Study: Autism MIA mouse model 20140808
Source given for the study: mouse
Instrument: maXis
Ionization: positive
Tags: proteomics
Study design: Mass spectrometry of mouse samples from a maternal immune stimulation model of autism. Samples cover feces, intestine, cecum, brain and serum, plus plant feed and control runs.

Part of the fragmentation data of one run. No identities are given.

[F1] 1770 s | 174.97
#m/z,интенсивность
175.12,999
174.98,705
59.37,544
124.97,518
55.03,508
115.97,482
139.03,482
164.09,482
125.97,473
130.47,464
144.08,428
63.30,419
120.08,410
171.01,410
107.00,401
126.97,401
138.96,401
156.97,401
157.04,401
158.02,401
143.98,384
152.08,384

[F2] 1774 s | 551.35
#m/z,интенсивность
551.34,999
434.29,544
454.82,518
504.61,500
551.03,455
528.02,428
380.13,419
528.37,419
469.12,410
551.65,410
518.49,401
195.10,384
448.81,384
513.39,384
526.98,384
548.82,375
164.00,366
517.47,366
521.21,366
526.53,366
293.88,348
478.82,348

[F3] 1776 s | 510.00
#m/z,интенсивность
507.34,999
479.46,385
508.32,369
450.14,363
385.00,337
440.51,337
507.28,331
334.22,315
377.43,299
507.80,289
466.58,283
479.25,278
454.81,256
507.69,256
508.26,256
177.12,251
173.95,240
320.37,240
462.83,240
381.19,235
142.06,230
230.03,224

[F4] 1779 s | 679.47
#m/z,интенсивность
679.46,999
475.34,518
660.69,481
660.16,463
333.21,454
632.71,427
464.77,390
654.88,390
364.28,363
597.26,363
376.35,354
677.88,354
659.10,345
608.73,327
642.39,327
345.23,318
384.83,318
592.09,309
654.77,300
600.35,281
519.77,263
440.77,254

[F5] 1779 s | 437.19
#m/z,интенсивность
437.19,999
330.63,187
213.13,169
367.15,156
229.00,154
401.72,146
417.51,143
177.10,140
405.15,140
433.32,140
397.02,135
376.36,133
432.08,130
369.08,125
369.28,122
419.84,122
437.31,120
233.02,117
378.17,117
243.09,114
360.85,114
246.86,112

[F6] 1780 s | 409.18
#m/z,интенсивность
409.17,999
189.39,452
388.28,439
233.90,338
365.16,324
183.07,317
403.68,317
323.23,310
387.20,310
332.86,304
339.14,297
378.90,290
298.73,283
406.27,283
245.09,277
351.58,277
384.87,277
391.85,277
354.86,270
272.88,263
378.84,263
385.26,263

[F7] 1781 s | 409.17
#m/z,интенсивность
409.17,999
273.91,278
367.04,256
366.19,252
241.94,248
296.33,235
200.30,226
267.02,226
124.08,195
287.12,195
339.22,195
392.22,195
92.07,191
380.22,191
247.12,187
389.18,187
370.90,182
395.84,182
392.83,178
288.11,165
409.23,165
409.38,161

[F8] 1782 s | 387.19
#m/z,интенсивность
387.19,999
175.01,493
331.13,406
387.26,205
275.06,178
231.08,146
352.56,135
187.01,130
387.38,119
337.84,116
334.40,114
368.54,114
384.71,114
275.10,112
308.90,112
102.09,105
131.01,103
184.14,103
385.30,103
98.98,100
164.13,100
356.80,96

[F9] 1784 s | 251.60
#m/z,интенсивность
251.60,999
242.59,657
231.09,633
249.10,510
222.08,503
234.95,329
209.11,318
240.08,315
213.07,291
171.43,236
219.94,219
198.92,216
231.21,212
222.65,202
231.59,198
221.63,195
129.09,192
231.65,192
112.20,185
210.92,185
216.07,185
201.57,181

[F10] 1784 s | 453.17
#m/z,интенсивность
409.18,999
453.17,721
410.18,622
342.02,404
401.93,390
405.74,384
414.38,384
436.98,384
421.06,364
158.99,357
109.06,351
414.85,344
183.13,331
340.84,318
374.93,311
435.85,311
450.31,304
374.61,298
406.17,298
193.02,291
406.86,291
357.88,284

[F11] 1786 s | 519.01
#m/z,интенсивность
519.35,999
507.50,537
467.11,456
510.01,425
274.16,418
517.15,406
411.14,393
432.85,393
94.64,387
444.83,381
276.16,356
420.83,356
210.01,331
207.37,312
518.99,306
424.81,293
221.13,287
348.49,287
472.46,287
318.86,281
479.49,281
341.15,275

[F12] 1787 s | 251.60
#m/z,интенсивность
240.09,999
251.59,750
242.60,595
231.08,458
249.10,375
154.95,370
212.96,366
207.44,336
234.95,336
222.08,322
240.12,322
222.65,307
216.11,292
217.04,288
244.60,288
241.61,283
70.41,278
157.32,278
203.14,278
215.66,278
240.59,278
204.45,273

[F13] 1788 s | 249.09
#m/z,интенсивность
160.05,999
135.08,908
169.05,902
236.09,879
212.15,759
194.13,571
221.15,525
194.91,434
205.08,371
205.64,365
214.07,348
203.65,337
133.04,331
117.43,325
179.05,325
122.95,320
196.93,320
222.15,320
138.05,314
159.01,308
186.63,303
226.95,297

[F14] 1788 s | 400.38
#m/z,интенсивность
400.38,999
311.29,987
312.31,253
387.19,232
378.79,188
359.16,176
140.96,165
293.34,165
373.74,165
353.98,159
378.22,159
239.18,156
281.09,156
236.82,150
279.02,150
342.33,147
355.39,147
360.37,144
372.89,144
392.23,144
145.92,138
322.88,138

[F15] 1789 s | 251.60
#m/z,интенсивность
231.09,999
222.08,751
249.10,612
234.95,560
242.59,554
243.09,549
118.92,525
251.60,462
242.74,358
249.00,352
169.22,341
209.10,335
222.59,335
238.92,323
182.97,318
208.96,318
213.07,300
192.95,294
231.97,294
150.98,289
196.69,283
217.44,283

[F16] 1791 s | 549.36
#m/z,интенсивность
549.36,999
188.11,256
498.50,248
312.65,220
432.82,220
437.19,212
497.80,212
526.49,212
479.82,208
380.85,193
519.01,193
344.10,185
330.97,177
500.81,177
547.82,177
174.85,173
276.95,173
546.40,173
210.99,169
291.87,165
507.98,165
284.96,161

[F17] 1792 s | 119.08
#m/z,интенсивность
114.54,999
110.66,609
112.97,562

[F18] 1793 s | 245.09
#m/z,интенсивность
212.15,999
236.08,982
203.14,907
169.05,890
214.65,706
203.64,649
221.15,649
194.14,632
160.05,580
135.08,459
176.12,402
227.60,390
186.62,385
222.92,379
205.08,356
210.94,350
224.77,350
205.69,339
239.11,339
212.64,333
218.12,333
185.12,327

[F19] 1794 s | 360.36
#m/z,интенсивность
360.36,999
269.94,318
268.30,295
329.88,295
338.27,286
341.22,263
296.67,259
290.89,254
296.17,250
300.92,250
337.26,245
333.42,241
135.08,223
269.30,223
323.38,223
344.25,223
249.18,213
312.37,209
341.30,200
318.89,195
192.98,191
321.24,191

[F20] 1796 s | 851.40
#m/z,интенсивность
437.19,999
438.20,305
808.01,271
851.08,254
687.60,233
779.14,220
810.01,186
256.75,169
277.81,169
837.68,169
414.16,165
437.25,165
824.33,165
464.82,157
809.10,148
848.96,148
282.99,144
736.70,144
815.45,144
833.02,144
805.00,140
360.71,135

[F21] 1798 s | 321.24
#m/z,интенсивность
321.24,999
321.33,365
221.17,253
304.58,233
236.59,229
214.10,225
232.30,225
281.05,221
302.83,221
266.67,217
284.69,217
228.09,201
236.09,201
269.62,201
228.02,189
273.94,185
274.40,185
275.17,185
257.68,180
297.11,180
148.97,177
230.37,177

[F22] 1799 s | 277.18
#m/z,интенсивность
277.18,999
254.99,540
137.14,385
198.96,372
216.94,366
257.16,354
248.27,348
231.93,341
245.08,341
251.93,341
231.04,323
195.03,310
178.06,304
260.41,304
210.95,298
218.05,298
230.95,298
135.08,292
79.45,285
275.19,285
270.93,279
238.96,273

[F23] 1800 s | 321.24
#m/z,интенсивность
321.24,999
241.94,595
319.16,537
269.14,487
135.04,479
146.97,462
254.92,462
85.55,446
241.12,446
227.08,438
129.37,421
239.44,413
287.15,413
321.34,405
65.04,396
256.85,396
107.08,380
219.05,371
239.50,371
264.10,371
203.15,363
232.94,363

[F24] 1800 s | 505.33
#m/z,интенсивность
505.34,999
485.11,489
505.29,440
384.21,426
437.20,426
503.31,398
299.14,377
307.14,335
428.85,335
198.99,328
342.34,321
458.50,314
394.90,307
438.23,293
198.10,286
194.98,265
410.85,259
420.00,259
505.21,259
323.32,251
483.06,251
462.82,245

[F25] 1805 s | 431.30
#m/z,интенсивность
300.12,999
431.30,817
177.11,709
387.00,677
131.02,655
355.23,655
153.03,612
349.35,612
92.33,601
242.08,601
206.13,591
368.87,591
226.95,580
233.58,548
119.09,537
195.17,537
173.06,526
223.04,526
268.66,516
217.77,505
282.18,505
401.39,494

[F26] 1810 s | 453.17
#m/z,интенсивность
453.17,999
234.89,144
450.25,137
226.18,128
364.20,114
323.09,109
367.12,109
370.51,109
410.17,109
450.75,107
341.24,105
451.25,105
401.87,102
132.96,98
450.91,98
320.58,95
389.23,95
173.13,93
323.16,93
405.26,91
392.08,88
416.02,88

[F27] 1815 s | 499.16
#m/z,интенсивность
499.17,999
161.02,250
124.99,191
471.18,166
472.19,164
143.00,148
118.61,142
157.91,129
161.10,129
220.59,121
456.88,121
438.18,119
235.76,117
253.07,115
157.08,113
496.99,113
209.05,111
453.67,111
414.74,109
493.27,109
185.02,107
233.05,107

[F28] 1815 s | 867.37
#m/z,интенсивность
453.17,999
454.17,353
455.17,137
453.26,74
456.21,60
429.47,55
438.20,52
451.86,50
452.87,49
453.66,43
437.20,42
735.07,42
641.58,41
720.38,41
247.63,40
283.58,40
454.26,40

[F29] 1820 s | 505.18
#m/z,интенсивность
437.20,999
438.19,554
283.88,259
505.28,254
368.24,236
434.23,232
473.48,227
70.30,223
480.29,213
241.02,204
410.80,204
329.05,200
503.60,200
435.33,195
275.06,191
428.80,191
296.04,182
447.17,182
304.04,177
417.79,177
231.09,168
353.61,168

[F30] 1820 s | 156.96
#m/z,интенсивность
124.97,999
133.98,677
154.00,366
142.98,333
117.00,294
154.49,289
155.14,266
95.97,250
139.85,250
145.58,244
153.00,244
114.03,222
134.98,216
152.95,216
137.32,211
115.97,194
121.96,178
146.10,133
145.32,111
157.24,72
145.37,67
116.03,61

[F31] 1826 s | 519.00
#m/z,интенсивность
519.36,999
507.50,544
507.99,444
379.96,361
420.82,355
498.50,339
498.63,328
515.98,322
359.53,311
323.84,300
493.82,294
193.06,255
348.79,250
352.86,250
384.83,250
441.49,250
133.10,244
185.01,244
224.16,244
499.00,244
502.90,244
507.44,239

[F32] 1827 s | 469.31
#m/z,интенсивность
469.31,999
418.85,514
440.86,470
445.30,455
375.32,404
430.79,404
415.00,397
404.25,389
425.31,367
332.83,353
434.82,353
389.83,345
438.04,345
197.94,338
401.65,338
416.35,330
415.09,323
130.16,287
168.04,287
214.27,279
283.08,272
314.57,272

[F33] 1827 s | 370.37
#m/z,интенсивность
311.34,999
224.02,812
275.86,799
370.37,724
329.88,712
302.16,699
338.11,687
359.28,687
305.63,662
368.26,649
346.20,637
259.05,612
175.93,587
276.91,587
241.06,575
311.30,562
255.16,549
302.05,549
171.08,500
211.08,500
350.87,500
207.11,487

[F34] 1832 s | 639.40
#m/z,интенсивность
639.41,999
166.04,982
207.10,861
367.15,792
483.78,655
438.20,586
437.19,534
151.03,508
636.86,500
175.55,491
433.59,491
512.45,491
233.07,482
300.10,474
361.46,465
153.03,456
434.19,456
435.19,456
445.13,448
639.01,448
166.09,439
177.10,439

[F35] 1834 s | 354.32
#m/z,интенсивность
331.31,999
313.28,475
172.46,376
354.33,358
258.01,339
302.98,333
214.07,321
314.29,321
244.50,314
215.03,308
247.21,308
334.91,308
337.20,308
212.03,302
331.20,284
352.32,284
288.95,278
194.90,265
340.18,265
354.42,259
125.82,253
354.21,253

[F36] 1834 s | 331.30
#m/z,интенсивность
265.89,999
269.94,666
317.90,552
239.41,541
314.20,531
266.04,500
125.08,489
248.91,489
233.04,479
237.04,479
327.19,479
199.08,468
331.18,468
271.79,458
200.09,437
176.05,427
230.91,427
307.97,427
313.21,427
329.24,427
139.89,416
308.71,406

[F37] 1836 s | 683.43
#m/z,интенсивность
683.43,999
681.39,550
683.15,449
102.06,435
638.03,415
621.59,408
680.42,380
447.33,360
256.16,333
398.25,306
509.28,306
259.51,299
683.26,292
244.56,285
266.08,279
297.16,279
342.20,279
360.01,279
589.86,272
662.40,272
221.14,265
306.16,265

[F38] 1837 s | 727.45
#m/z,интенсивность
727.46,999
724.44,818
667.39,645
545.17,527
701.95,509
190.62,481
349.19,454
514.25,445
682.77,427
124.08,409
584.86,409
467.40,363
516.14,354
660.51,345
725.42,345
666.41,327
438.19,318
179.13,309
508.68,309
602.73,309
618.78,309
715.94,309

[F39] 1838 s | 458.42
#m/z,интенсивность
458.43,999
325.31,661
247.49,515
119.09,500
109.10,492
438.51,430
420.48,415
345.16,400
256.99,392
157.14,384
229.41,384
248.46,384
415.18,384
424.29,384
227.09,353
256.23,353
394.34,353
455.38,338
458.33,338
458.60,338
156.13,330
211.12,330

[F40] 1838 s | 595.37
#m/z,интенсивность
595.37,999
177.11,496
491.30,483
265.16,450
595.69,397
509.35,384
357.76,344
406.74,344
592.84,344
593.33,344
592.87,331
228.21,311
265.13,311
331.18,311
584.12,311
303.01,304
320.18,304
486.82,304
522.78,304
592.32,278
489.41,265
111.04,251

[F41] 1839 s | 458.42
#m/z,интенсивность
458.42,999
325.31,522
384.86,485
292.88,418
420.22,418
375.81,403
415.31,395
168.49,380
291.09,373
199.17,365
428.82,365
156.14,358
212.10,350
356.83,350
378.86,350
455.26,350
358.96,343
458.49,320
116.11,313
174.15,313
353.59,313
415.26,306

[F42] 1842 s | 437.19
#m/z,интенсивность
437.20,999
154.98,200
195.99,183
267.17,174
390.05,168
429.38,168
357.69,165
414.91,165
360.59,163
345.19,160
379.87,154
199.17,148
392.30,148
400.17,148
378.09,142
120.93,139
418.25,139
173.11,136
334.86,136
347.88,136
435.30,136
120.09,134

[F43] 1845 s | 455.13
#m/z,интенсивность
455.14,999
455.23,666
412.88,540
410.56,495
196.08,477
233.25,468
321.86,468
345.06,459
293.86,441
300.20,432
349.31,432
153.01,423
371.10,423
143.57,414
156.14,414
453.20,414
176.95,405
350.89,405
360.36,405
382.07,405
452.38,405
444.01,396

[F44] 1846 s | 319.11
#m/z,интенсивность
319.12,999
256.57,503
227.14,437
319.22,437
136.33,429
317.18,429
136.28,422
296.87,422
308.93,422
215.55,414
277.13,407
266.08,400
220.93,392
257.17,385
284.18,385
278.40,377
305.88,377
238.62,370
179.16,363
319.30,363
292.59,355
263.20,348

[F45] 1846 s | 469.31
#m/z,интенсивность
469.31,999
259.12,719
469.37,251
122.95,227
202.00,227
469.25,227
230.58,205
325.81,205
303.19,195
364.53,195
383.23,191
239.15,188
441.81,177
450.26,177
171.07,170
141.05,166
452.37,166
467.78,166
437.96,163
438.81,163
467.18,163
133.98,159

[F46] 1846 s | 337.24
#m/z,интенсивность
337.23,999
337.27,597
227.05,233
242.90,216
249.14,216
314.01,216
238.03,212
277.66,212
321.60,212
141.96,207
328.78,199
90.26,195
207.00,195
332.41,186
301.73,182
277.83,178
259.74,174
307.60,165
335.22,165
119.65,161
262.05,157
190.95,152

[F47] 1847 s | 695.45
#m/z,интенсивность
695.45,999
393.20,670
213.11,648
166.14,604
599.83,593
653.28,560
655.75,494
594.22,483
633.07,472
149.08,461
438.20,450
660.66,450
693.42,417
363.16,406
255.23,395
258.07,395
598.29,395
600.76,384
631.73,384
524.91,373
652.49,351
437.19,340

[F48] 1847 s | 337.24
#m/z,интенсивность
337.24,999
337.26,619
204.07,404
305.18,322
323.71,292
263.16,273
314.18,268
176.06,263
298.39,263
253.12,258
320.63,258
320.90,258
292.90,253
146.57,249
106.44,239
236.02,239
271.94,234
280.93,234
305.43,234
310.73,234
291.08,229
298.16,229

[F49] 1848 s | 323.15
#m/z,интенсивность
323.15,999
321.24,837
251.12,601
233.12,432
222.16,412
283.89,364
320.21,364
280.90,351
250.90,344
281.42,344
323.21,344
303.06,338
317.54,324
323.25,324
222.79,317
253.05,317
253.58,310
85.31,304
173.07,304
236.08,297
253.91,297
309.05,297

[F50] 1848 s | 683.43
#m/z,интенсивность
683.43,999
680.89,531
552.09,386
473.64,348
579.77,341
227.21,316
251.07,303
664.92,303
121.06,291
621.05,291
674.03,291
380.95,285
283.80,278
385.50,278
327.20,266
628.52,266
438.20,259
600.71,259
387.70,253
417.84,253
177.12,247
377.00,247

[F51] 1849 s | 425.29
#m/z,интенсивность
425.29,999
215.09,231
216.09,125
331.21,119
273.85,106
341.52,106
221.16,92
423.77,87
68.61,82
149.05,81
114.09,79
291.40,79
373.01,78
366.01,76
314.07,73
412.60,73
218.09,71
220.12,71
313.21,71
362.18,71
217.10,70
224.05,70

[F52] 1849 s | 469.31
#m/z,интенсивность
469.32,999
259.12,200
261.13,176
381.35,157
415.51,155
403.81,131
409.92,128
423.74,128
450.00,128
467.19,119
163.06,117
467.28,117
142.93,109
379.32,109
392.84,109
261.14,107
321.12,107
385.94,107
407.83,105
421.83,105
343.20,102
430.90,100

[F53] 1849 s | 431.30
#m/z,интенсивность
431.30,999
377.09,491
431.38,380
377.09,305
159.08,277
377.11,272
367.15,223
345.16,210
345.36,206
388.90,206
167.09,202
389.32,194
393.15,190
429.18,190
304.20,186
321.78,186
300.11,178
372.32,178
82.01,173
123.08,173
300.61,173
321.03,169

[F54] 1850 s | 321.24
#m/z,интенсивность
321.24,999
114.06,487
242.89,487
245.09,470
278.66,462
319.23,462
269.74,453
308.90,445
236.08,428
269.51,420
284.20,420
302.42,411
100.85,403
152.83,403
285.13,403
179.06,369
319.11,369
212.14,361
288.68,361
178.29,353
261.93,353
171.86,344

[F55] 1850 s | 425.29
#m/z,интенсивность
425.29,999
215.09,426
423.31,140
217.10,120
68.37,109
404.86,104
147.21,93
384.65,92
56.68,90
296.87,88
250.94,87
149.05,84
218.11,84
363.37,84
106.41,79
271.30,79
382.86,77
419.26,76
136.09,74
226.96,74
362.22,74
248.92,71

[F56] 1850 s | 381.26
#m/z,интенсивность
381.26,999
379.18,341
307.85,241
289.10,233
333.16,221
229.67,197
171.07,193
287.69,189
331.21,180
318.86,177
364.28,173
364.23,169
215.88,156
357.96,152
109.83,148
174.93,144
359.35,144
171.14,136
340.97,136
232.07,132
355.21,132
381.38,132

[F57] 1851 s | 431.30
#m/z,интенсивность
431.29,999
377.09,712
282.87,508
378.09,500
398.84,475
147.02,459
377.14,459
296.12,442
300.62,418
303.84,418
399.03,410
409.01,401
321.02,385
119.08,369
119.76,369
140.99,369
154.95,369
212.88,360
391.16,360
226.95,352
265.02,352
302.86,352

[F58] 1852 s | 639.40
#m/z,интенсивность
639.41,999
566.63,451
298.66,432
636.36,387
133.09,380
576.77,342
232.12,335
602.44,335
542.72,309
637.37,303
262.92,297
438.19,297
636.88,290
311.29,284
585.94,284
517.77,271
438.47,264
294.89,251
367.16,251
532.14,251
637.24,251
639.51,251

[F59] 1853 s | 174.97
#m/z,интенсивность
156.96,999
140.97,709
174.97,628
138.95,459
71.24,451
115.97,443
160.10,443
112.99,427
125.97,419
160.60,419
163.12,419
110.04,411
168.83,387
139.96,379
132.98,370
153.07,354
175.12,354
105.55,338
142.99,338
146.06,338
138.93,330
137.97,322

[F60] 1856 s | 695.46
#m/z,интенсивность
695.46,999
406.72,801
371.17,626
243.94,538
646.59,516
691.89,505
447.21,472
693.31,472
693.36,472
440.22,461
569.33,439
601.76,439
204.09,428
692.30,428
693.94,428
281.21,417
416.32,395
425.84,395
631.75,384
691.39,373
480.11,362
619.14,362

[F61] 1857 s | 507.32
#m/z,интенсивность
437.19,999
507.30,593
369.68,407
507.25,407
505.65,379
455.04,358
189.16,351
505.32,344
216.97,338
448.81,324
181.00,303
222.16,303
330.22,303
505.35,303
446.87,289
461.23,289
438.18,282
439.20,282
357.63,276
423.08,276
464.84,276
359.79,269

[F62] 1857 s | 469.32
#m/z,интенсивность
469.31,999
259.12,582
261.12,412
418.33,330
451.35,325
215.09,296
350.84,296
463.12,296
469.38,291
226.18,281
133.07,276
415.81,276
430.24,267
77.61,262
418.82,262
232.90,257
372.87,257
218.10,247
215.12,238
172.75,228
285.15,228
413.07,228

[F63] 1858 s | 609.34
#m/z,интенсивность
609.34,999
607.40,579
546.79,311
255.23,305
343.63,299
124.08,292
267.13,286
438.09,286
607.30,286
151.01,280
406.82,280
555.55,268
392.73,262
590.76,262
587.72,256
609.39,256
321.13,250
545.32,250
486.80,244
133.08,238
454.18,225
455.17,213
